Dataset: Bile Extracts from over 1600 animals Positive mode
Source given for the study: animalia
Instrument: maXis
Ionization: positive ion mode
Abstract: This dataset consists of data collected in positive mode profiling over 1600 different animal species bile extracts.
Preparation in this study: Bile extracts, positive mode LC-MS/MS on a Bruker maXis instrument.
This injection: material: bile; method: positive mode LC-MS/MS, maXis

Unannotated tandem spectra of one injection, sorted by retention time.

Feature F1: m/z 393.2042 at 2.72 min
(127.071 4)
(138.021 3)
(197.078 3)
(201.087 2)
(218.095 3)
(228.157 3)
(231.150 3)
(272.090 2)
(283.135 3)
(284.132 4)
(287.130 2)
(290.103 3)
(312.215 3)
(317.158 5)
(319.030 2)
(345.151 13)
(346.071 2)
(346.162 3)
(376.180 3)
(390.282 3)
(391.176 2)
(393.208 100)

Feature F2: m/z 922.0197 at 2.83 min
(221.089 6)
(301.078 9)
(544.131 6)
(586.244 6)
(607.156 6)
(735.684 6)
(789.967 9)
(791.981 6)
(922.016 100)

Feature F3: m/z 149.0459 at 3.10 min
(114.981 18)
(115.003 44)
(117.035 19)
(118.060 19)
(120.976 23)
(124.832 21)
(128.062 21)
(131.087 29)
(133.014 100)
(135.059 25)

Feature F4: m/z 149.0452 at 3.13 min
(120.078 100)
(120.982 65)
(133.021 75)
(138.089 65)
(138.985 84)

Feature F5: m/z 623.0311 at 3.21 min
(125.993 4)
(204.975 4)
(267.943 4)
(287.948 5)
(289.945 8)
(291.936 6)
(311.943 5)
(331.953 13)
(351.960 10)
(353.959 5)
(393.971 25)
(413.979 15)
(415.972 11)
(455.986 21)
(457.987 5)
(475.992 19)
(477.990 35)
(478.979 4)
(540.006 100)
(541.009 10)
(558.018 32)
(623.032 81)

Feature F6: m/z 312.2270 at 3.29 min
(110.072 14)
(139.071 22)
(149.099 13)
(159.083 12)
(173.136 15)
(175.103 11)
(178.077 10)
(180.010 10)
(180.115 11)
(191.107 10)
(196.132 53)
(198.092 12)
(198.150 100)
(199.131 42)
(200.150 14)
(201.130 13)
(228.158 33)
(239.175 66)
(240.150 12)
(240.178 12)
(253.120 11)
(269.193 14)

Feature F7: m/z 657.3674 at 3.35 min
(127.079 2)
(155.085 4)
(169.097 2)
(184.070 4)
(189.087 3)
(203.107 3)
(226.121 4)
(253.121 3)
(279.114 3)
(281.094 3)
(282.146 5)
(297.171 5)
(331.110 4)
(333.089 2)
(345.138 3)
(356.143 3)
(375.179 3)
(395.124 3)
(451.017 3)
(596.254 4)
(655.339 3)
(657.369 100)

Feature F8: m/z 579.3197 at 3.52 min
(176.120 9)
(418.208 6)
(418.283 50)
(419.284 17)
(435.321 8)
(436.295 100)
(437.297 19)
(438.305 8)
(454.190 4)
(454.307 90)
(455.308 32)
(456.315 6)
(543.296 13)
(544.292 7)
(545.287 5)
(561.230 5)
(561.305 30)
(562.290 8)
(562.318 8)
(576.257 5)
(577.312 4)
(579.316 27)

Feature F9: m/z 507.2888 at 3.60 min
(126.023 10)
(133.105 5)
(139.076 9)
(157.100 5)
(159.112 5)
(184.076 5)
(189.132 6)
(197.127 6)
(201.163 6)
(208.064 7)
(209.111 5)
(209.136 6)
(265.126 5)
(364.262 13)
(382.271 45)
(383.275 19)
(489.271 11)
(490.249 7)
(492.240 9)
(504.305 6)
(505.271 9)
(507.287 100)

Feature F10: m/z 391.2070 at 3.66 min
(118.089 11)
(136.080 11)
(145.104 14)
(177.091 11)
(202.080 18)
(207.104 13)
(227.109 12)
(231.146 13)
(235.110 12)
(285.146 11)
(289.095 11)
(315.152 12)
(355.195 11)
(372.180 11)
(372.229 11)
(373.203 36)
(374.157 11)
(374.219 16)
(389.153 17)
(389.187 36)
(389.225 19)
(391.212 100)

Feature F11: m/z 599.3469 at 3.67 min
(126.022 4)
(147.999 3)
(183.118 4)
(227.135 4)
(335.235 4)
(438.308 14)
(439.315 7)
(456.321 30)
(457.300 6)
(457.328 9)
(474.325 57)
(475.277 4)
(475.337 23)
(476.343 4)
(563.324 16)
(564.324 4)
(565.274 4)
(581.333 51)
(582.332 17)
(583.331 4)
(597.319 3)
(599.347 100)

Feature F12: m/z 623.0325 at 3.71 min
(125.993 4)
(287.950 5)
(289.943 6)
(290.928 4)
(291.938 4)
(331.953 10)
(333.949 4)
(351.961 8)
(353.954 4)
(393.970 22)
(395.965 4)
(413.977 15)
(415.971 13)
(455.987 18)
(457.981 6)
(475.994 21)
(477.988 39)
(478.985 5)
(540.006 100)
(541.008 12)
(558.017 32)
(623.031 98)

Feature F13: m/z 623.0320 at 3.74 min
(125.991 4)
(287.944 4)
(289.944 8)
(290.925 4)
(329.956 4)
(331.954 12)
(351.957 7)
(353.954 6)
(373.962 4)
(393.969 22)
(395.965 4)
(413.975 14)
(415.973 13)
(455.985 20)
(457.986 7)
(475.993 22)
(477.989 40)
(478.986 6)
(540.006 100)
(541.009 12)
(558.018 36)
(623.030 96)

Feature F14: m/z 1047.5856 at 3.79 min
(335.232 16)
(337.252 16)
(460.251 49)
(461.251 17)
(462.266 100)
(463.272 21)
(476.237 8)
(478.264 40)
(479.270 14)
(480.273 59)
(481.285 18)
(494.257 20)
(495.264 7)
(496.269 29)
(497.279 9)
(498.281 17)
(512.264 8)
(514.283 20)
(516.295 17)
(530.283 7)
(532.290 15)
(538.283 7)

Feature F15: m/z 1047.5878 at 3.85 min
(335.234 22)
(337.251 13)
(460.249 59)
(461.254 11)
(462.265 100)
(463.270 31)
(464.269 9)
(476.248 11)
(478.262 57)
(479.263 17)
(480.275 35)
(481.278 10)
(494.258 14)
(496.271 46)
(497.277 14)
(498.283 18)
(512.265 23)
(514.281 41)
(515.286 10)
(530.276 29)
(531.281 9)
(532.286 11)

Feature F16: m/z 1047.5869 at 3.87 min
(335.236 22)
(336.240 5)
(353.245 4)
(378.171 3)
(460.250 67)
(461.254 19)
(462.260 12)
(478.261 100)
(479.264 32)
(480.264 11)
(496.271 64)
(497.276 21)
(498.273 7)
(514.282 72)
(515.285 23)
(516.282 8)
(532.293 79)
(533.296 21)
(534.293 8)
(536.265 14)
(537.268 4)
(1045.575 4)

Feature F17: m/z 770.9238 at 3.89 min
(335.237 21)
(336.241 5)
(337.248 3)
(353.246 12)
(354.249 3)
(371.257 3)
(378.171 2)
(460.250 36)
(461.255 10)
(462.266 24)
(463.268 6)
(478.260 73)
(479.265 22)
(480.271 15)
(481.275 3)
(496.272 100)
(497.276 30)
(498.278 11)
(499.287 2)
(514.282 55)
(515.284 16)
(516.285 6)

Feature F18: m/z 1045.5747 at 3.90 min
(335.236 21)
(353.246 7)
(460.250 63)
(461.256 22)
(462.264 27)
(463.267 10)
(476.248 11)
(478.261 100)
(479.265 31)
(480.268 20)
(494.259 17)
(496.271 97)
(497.275 31)
(498.280 15)
(512.266 18)
(514.282 67)
(515.286 20)
(516.293 10)
(530.275 14)
(532.293 45)
(533.302 13)
(536.266 26)

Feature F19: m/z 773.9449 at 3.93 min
(319.240 3)
(337.251 14)
(338.255 4)
(462.265 100)
(463.269 29)
(464.267 9)
(480.275 42)
(481.279 13)
(482.277 4)
(498.286 28)
(499.290 9)
(500.287 3)
(516.297 10)
(517.300 3)

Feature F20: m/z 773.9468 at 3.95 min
(319.240 3)
(337.251 15)
(338.255 4)
(462.265 100)
(463.269 29)
(464.266 8)
(480.275 42)
(481.279 13)
(482.278 4)
(498.286 28)
(499.289 9)
(500.288 3)
(516.297 11)
(517.301 3)

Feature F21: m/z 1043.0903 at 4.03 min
(337.254 8)
(462.267 77)
(463.268 24)
(464.269 7)
(480.275 73)
(481.278 22)
(482.284 7)
(498.287 84)
(499.291 23)
(500.282 7)
(516.296 49)
(517.302 13)
(518.301 6)
(520.269 9)
(538.280 100)
(539.284 27)
(540.279 10)
(1013.593 4)
(1031.597 46)
(1032.598 24)
(1033.592 12)
(1034.616 4)

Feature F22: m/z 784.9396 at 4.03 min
(126.024 3)
(319.239 3)
(337.251 18)
(338.252 6)
(395.251 5)
(413.266 8)
(462.267 100)
(463.269 34)
(464.271 8)
(480.278 33)
(481.282 10)
(482.281 3)
(484.248 4)
(498.287 21)
(499.292 7)
(502.258 11)
(516.298 6)
(520.274 21)
(521.279 7)
(538.279 93)
(539.279 29)
(540.284 9)

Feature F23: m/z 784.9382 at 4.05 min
(148.005 4)
(337.250 17)
(395.253 3)
(413.263 10)
(414.270 3)
(462.265 100)
(463.271 31)
(464.266 9)
(480.281 41)
(481.280 15)
(482.279 5)
(484.247 5)
(498.285 22)
(499.296 8)
(502.256 13)
(516.296 8)
(517.314 3)
(520.271 26)
(521.268 6)
(538.279 99)
(539.283 31)
(540.279 9)

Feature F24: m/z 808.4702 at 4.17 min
(184.073 3)
(208.066 3)
(209.134 4)
(213.165 4)
(227.139 8)
(243.157 3)
(319.241 5)
(320.240 5)
(337.254 34)
(338.254 7)
(352.160 4)
(391.210 3)
(462.174 8)
(462.267 100)
(463.271 32)
(464.214 3)
(464.267 12)
(465.258 3)
(480.277 23)
(481.270 7)
(498.286 8)
(516.296 4)

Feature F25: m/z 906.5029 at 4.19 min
(126.025 3)
(207.102 7)
(223.094 6)
(237.114 3)
(319.236 5)
(329.171 7)
(337.251 16)
(338.254 7)
(373.200 100)
(374.202 29)
(375.203 4)
(389.192 27)
(390.199 8)
(391.208 61)
(392.215 19)
(393.217 4)
(462.267 50)
(463.270 20)
(464.274 7)
(480.277 13)
(481.276 7)
(498.288 4)

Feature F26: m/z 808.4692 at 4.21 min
(126.022 4)
(208.063 4)
(213.164 3)
(227.144 5)
(319.241 9)
(337.251 28)
(338.257 9)
(462.265 100)
(463.270 29)
(464.268 9)
(465.265 2)
(480.275 21)
(481.280 7)
(482.279 2)
(498.285 8)
(499.283 2)
(516.296 2)

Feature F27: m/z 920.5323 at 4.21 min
(337.252 10)
(338.252 3)
(462.267 100)
(463.272 29)
(464.272 10)
(465.257 2)
(480.276 70)
(481.280 23)
(482.276 6)
(498.287 69)
(499.289 18)
(500.287 7)
(516.200 3)
(516.298 38)
(517.300 11)
(518.305 4)

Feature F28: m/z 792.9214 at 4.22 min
(319.236 4)
(320.243 3)
(337.250 17)
(338.252 5)
(462.265 100)
(463.201 4)
(463.270 26)
(464.267 13)
(480.276 32)
(481.281 12)
(482.268 4)
(498.285 13)
(499.297 7)
(500.156 4)
(500.210 9)
(501.206 5)
(516.291 4)
(520.277 10)
(538.280 17)
(539.268 5)
(554.249 4)
(560.264 3)

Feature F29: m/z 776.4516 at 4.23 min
(319.241 3)
(337.251 17)
(338.254 5)
(462.265 100)
(463.268 32)
(464.268 9)
(480.276 41)
(481.280 12)
(482.276 4)
(498.287 23)
(499.290 8)
(500.291 2)
(516.297 8)
(517.302 3)

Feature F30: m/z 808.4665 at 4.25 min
(126.026 4)
(159.116 3)
(208.060 3)
(213.161 3)
(227.138 6)
(291.158 3)
(319.240 8)
(320.245 3)
(337.253 31)
(338.252 7)
(462.265 100)
(463.268 34)
(464.268 8)
(480.280 20)
(481.283 7)
(498.286 8)
(499.273 2)

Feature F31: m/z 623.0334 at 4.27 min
(269.937 4)
(287.948 5)
(289.943 7)
(290.928 4)
(291.936 5)
(329.958 4)
(331.952 12)
(351.959 8)
(352.945 4)
(353.954 5)
(393.969 24)
(413.974 15)
(415.974 15)
(455.986 19)
(457.982 7)
(475.995 22)
(477.988 40)
(478.986 5)
(540.006 100)
(541.009 13)
(558.018 35)
(623.032 97)

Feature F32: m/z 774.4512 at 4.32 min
(126.024 2)
(227.142 2)
(319.241 3)
(337.252 16)
(338.255 5)
(373.195 6)
(421.210 3)
(462.266 100)
(463.269 31)
(464.265 9)
(480.276 36)
(481.281 14)
(482.280 4)
(498.286 27)
(499.294 7)
(500.292 2)
(516.297 10)
(517.303 4)

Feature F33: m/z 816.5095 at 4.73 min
(126.023 2)
(208.066 3)
(317.210 32)
(318.210 7)
(321.253 2)
(339.267 9)
(340.271 2)
(354.173 3)
(464.282 100)
(465.286 30)
(466.283 9)
(482.295 6)
(500.300 3)

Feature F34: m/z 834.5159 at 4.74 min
(126.024 5)
(208.066 2)
(215.175 3)
(257.191 2)
(317.209 12)
(318.213 4)
(321.252 2)
(333.209 2)
(339.265 10)
(354.169 2)
(382.204 2)
(462.275 2)
(464.282 100)
(465.286 36)
(466.218 2)
(466.280 10)
(467.283 3)
(482.288 11)
(483.294 2)
(500.306 5)
(504.277 3)
(522.285 4)

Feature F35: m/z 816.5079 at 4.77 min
(126.024 3)
(161.135 3)
(208.068 3)
(215.179 4)
(315.188 2)
(317.163 3)
(317.208 16)
(318.214 4)
(321.263 6)
(339.268 12)
(340.270 3)
(354.167 4)
(382.198 2)
(405.243 2)
(464.166 5)
(464.280 100)
(465.281 25)
(466.283 10)
(467.286 2)
(482.290 7)
(483.297 3)
(500.299 3)

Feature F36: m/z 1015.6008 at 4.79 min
(208.059 4)
(337.250 8)
(338.253 4)
(339.275 6)
(462.266 70)
(463.267 18)
(464.281 100)
(465.283 30)
(466.284 8)
(480.278 30)
(481.280 9)
(482.285 22)
(483.292 6)
(498.285 14)
(499.301 5)
(500.298 20)
(501.306 8)
(502.277 2)
(502.308 4)
(504.281 5)
(516.298 5)
(522.289 10)

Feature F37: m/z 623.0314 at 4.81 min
(125.993 4)
(287.948 5)
(289.943 8)
(291.939 5)
(329.960 4)
(331.952 12)
(333.948 5)
(351.964 8)
(353.954 5)
(393.966 22)
(413.977 15)
(415.970 15)
(455.985 20)
(457.979 8)
(475.994 24)
(477.988 39)
(478.988 5)
(540.005 100)
(541.009 13)
(558.016 35)
(559.020 4)
(623.031 94)

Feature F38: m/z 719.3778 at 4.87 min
(287.201 4)
(315.202 4)
(333.202 7)
(349.199 5)
(351.210 4)
(353.235 4)
(355.182 21)
(357.197 7)
(369.166 6)
(371.181 100)
(372.186 23)
(373.197 68)
(374.201 11)
(375.211 8)
(383.185 4)
(385.161 12)
(385.199 4)
(386.162 4)
(387.179 9)
(387.209 6)
(389.191 6)
(389.232 6)

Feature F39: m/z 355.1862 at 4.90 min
(105.066 12)
(107.086 11)
(119.086 10)
(131.087 11)
(135.111 10)
(145.070 10)
(147.111 12)
(159.118 14)
(167.091 14)
(173.141 12)
(177.129 9)
(185.133 12)
(197.134 17)
(200.157 9)
(201.167 13)
(212.111 10)
(219.122 10)
(267.206 10)
(289.207 10)
(353.235 18)
(353.300 14)
(355.184 100)

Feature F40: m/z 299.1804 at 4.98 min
(95.088 14)
(123.085 14)
(143.088 16)
(145.103 59)
(155.084 29)
(156.093 16)
(157.097 14)
(169.102 24)
(173.130 18)
(183.102 14)
(195.124 18)
(197.133 62)
(198.135 20)
(199.117 16)
(211.150 13)
(225.155 12)
(238.170 14)
(251.184 21)
(253.153 13)
(253.197 54)
(282.166 13)
(299.182 100)

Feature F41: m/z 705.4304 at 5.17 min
(184.074 10)
(337.231 5)
(339.271 5)
(355.185 18)
(356.292 29)
(357.202 100)
(357.300 5)
(358.206 28)
(359.177 6)
(359.214 7)
(369.206 6)
(371.187 23)
(371.220 30)
(372.218 8)
(373.198 17)
(374.201 6)
(374.303 6)
(389.187 8)
(389.233 12)
(391.209 48)
(392.212 6)
(403.236 8)

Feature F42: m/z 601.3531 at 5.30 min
(109.100 3)
(131.087 8)
(184.077 2)
(255.171 18)
(256.175 4)
(299.166 3)
(301.179 100)
(302.181 21)
(303.182 4)

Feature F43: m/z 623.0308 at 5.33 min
(287.945 4)
(289.943 6)
(311.938 4)
(331.952 13)
(333.954 5)
(351.961 8)
(353.958 5)
(373.960 6)
(393.966 22)
(413.973 16)
(415.969 15)
(455.987 18)
(457.986 6)
(475.995 18)
(477.916 5)
(477.987 38)
(478.984 5)
(540.005 99)
(541.006 11)
(558.014 29)
(621.414 5)
(623.031 100)

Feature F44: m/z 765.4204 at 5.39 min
(119.085 3)
(184.072 13)
(185.077 3)
(249.113 3)
(317.207 2)
(385.197 60)
(386.201 16)
(387.210 5)
(397.311 2)
(401.169 6)
(401.226 6)
(403.207 100)
(404.210 26)
(405.222 5)
(415.204 3)
(415.322 3)
(429.222 3)
(429.300 3)
(430.296 2)
(431.230 3)
(433.263 3)
(437.183 3)

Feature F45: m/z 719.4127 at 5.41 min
(184.072 3)
(339.195 3)
(357.201 73)
(358.206 17)
(359.214 5)
(365.212 4)
(369.201 2)
(371.220 2)
(373.229 4)
(375.213 3)
(383.218 16)
(384.219 5)
(385.195 100)
(386.200 24)
(387.211 34)
(388.212 5)
(403.207 6)

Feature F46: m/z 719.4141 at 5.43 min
(357.202 100)
(358.205 20)
(359.211 4)
(383.219 3)
(385.198 56)
(386.200 14)
(387.213 11)
(388.222 2)
(403.211 4)

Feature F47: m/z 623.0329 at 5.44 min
(125.992 6)
(184.072 8)
(289.947 8)
(331.951 13)
(351.966 8)
(353.956 6)
(357.207 6)
(373.957 5)
(385.198 6)
(393.971 21)
(413.980 15)
(415.966 12)
(455.988 19)
(457.992 6)
(475.994 21)
(477.989 45)
(478.990 5)
(540.005 100)
(541.011 11)
(558.015 43)
(559.015 5)
(623.032 97)

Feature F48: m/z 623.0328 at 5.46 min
(184.075 7)
(287.947 6)
(289.946 8)
(329.962 5)
(331.952 11)
(351.955 6)
(385.189 8)
(393.970 17)
(395.971 5)
(413.977 13)
(414.969 4)
(415.970 18)
(455.984 21)
(457.987 5)
(475.995 25)
(477.988 33)
(478.986 5)
(540.007 97)
(541.011 12)
(558.016 35)
(559.012 5)
(623.033 100)

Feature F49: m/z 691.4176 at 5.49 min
(355.187 4)
(357.201 100)
(358.206 22)
(359.208 3)
(375.213 24)
(376.215 5)
(398.227 3)

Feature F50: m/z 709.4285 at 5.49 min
(357.202 27)
(358.205 5)
(375.212 100)
(376.216 20)
(377.217 3)

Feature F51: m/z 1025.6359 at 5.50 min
(355.186 3)
(357.202 100)
(358.205 23)
(359.204 3)
(375.214 25)
(376.215 6)
(398.226 5)
(691.421 8)
(692.420 4)

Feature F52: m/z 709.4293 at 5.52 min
(184.072 3)
(355.194 3)
(357.204 30)
(358.203 7)
(359.195 3)
(371.178 2)
(373.194 7)
(373.233 4)
(375.212 100)
(376.214 20)
(377.224 4)
(385.197 2)
(407.237 3)
(408.245 3)

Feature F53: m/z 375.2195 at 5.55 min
(109.103 13)
(133.067 12)
(135.116 15)
(149.095 16)
(171.082 36)
(175.115 17)
(175.150 13)
(184.076 48)
(193.122 13)
(208.132 15)
(213.126 19)
(227.145 51)
(228.149 15)
(231.139 13)
(237.119 12)
(253.188 13)
(269.191 100)
(270.194 28)
(297.174 21)
(315.184 20)
(317.212 14)
(373.200 62)

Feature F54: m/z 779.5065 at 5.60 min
(184.074 2)
(355.188 4)
(357.202 100)
(358.206 21)
(359.209 4)
(369.275 5)
(387.288 4)
(403.208 3)
(445.289 25)
(446.296 5)

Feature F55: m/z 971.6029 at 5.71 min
(321.181 31)
(322.184 7)
(337.177 2)
(337.234 3)
(339.191 100)
(340.194 21)
(341.197 3)

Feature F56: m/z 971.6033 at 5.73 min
(184.074 3)
(317.210 2)
(321.180 30)
(322.183 7)
(337.175 18)
(337.232 4)
(338.176 8)
(339.192 100)
(339.243 3)
(340.194 21)
(341.201 4)
(357.193 3)
(362.208 2)
(385.201 3)
(520.337 5)
(655.396 3)
(657.387 2)

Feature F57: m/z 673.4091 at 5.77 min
(184.073 3)
(315.196 3)
(321.179 10)
(325.170 2)
(337.178 13)
(337.232 11)
(338.179 3)
(338.243 3)
(339.190 13)
(339.249 3)
(340.192 3)
(355.184 13)
(356.188 4)
(357.201 100)
(358.205 22)
(359.173 3)
(359.213 5)
(361.196 2)
(369.199 2)

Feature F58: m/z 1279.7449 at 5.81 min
(337.175 100)
(338.178 20)
(339.186 4)
(651.363 12)
(652.366 5)

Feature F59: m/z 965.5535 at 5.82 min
(321.181 7)
(337.175 100)
(338.178 21)
(339.189 22)
(340.192 3)

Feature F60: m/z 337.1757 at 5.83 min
(105.075 11)
(109.100 9)
(143.084 10)
(145.102 17)
(147.119 12)
(157.102 10)
(159.116 20)
(173.130 18)
(187.148 9)
(197.130 19)
(201.158 10)
(211.149 14)
(213.165 19)
(214.170 11)
(243.210 22)
(271.200 21)
(292.201 9)
(310.175 9)
(321.179 10)
(335.217 21)
(335.268 9)
(337.171 100)

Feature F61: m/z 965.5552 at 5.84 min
(321.181 8)
(337.176 100)
(337.233 6)
(338.178 18)
(339.191 32)
(340.195 5)

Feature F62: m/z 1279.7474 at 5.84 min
(337.176 100)
(338.181 19)
(339.192 11)
(340.179 2)
(355.205 3)
(518.323 2)
(651.361 10)
(653.376 3)

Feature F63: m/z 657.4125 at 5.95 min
(184.073 4)
(321.179 3)
(323.197 58)
(324.200 12)
(327.074 5)
(329.203 3)
(333.195 2)
(337.155 3)
(337.183 5)
(337.228 5)
(338.179 5)
(338.234 2)
(339.191 89)
(340.195 24)
(341.206 100)
(342.208 20)
(343.221 2)
(357.201 7)
(358.206 2)
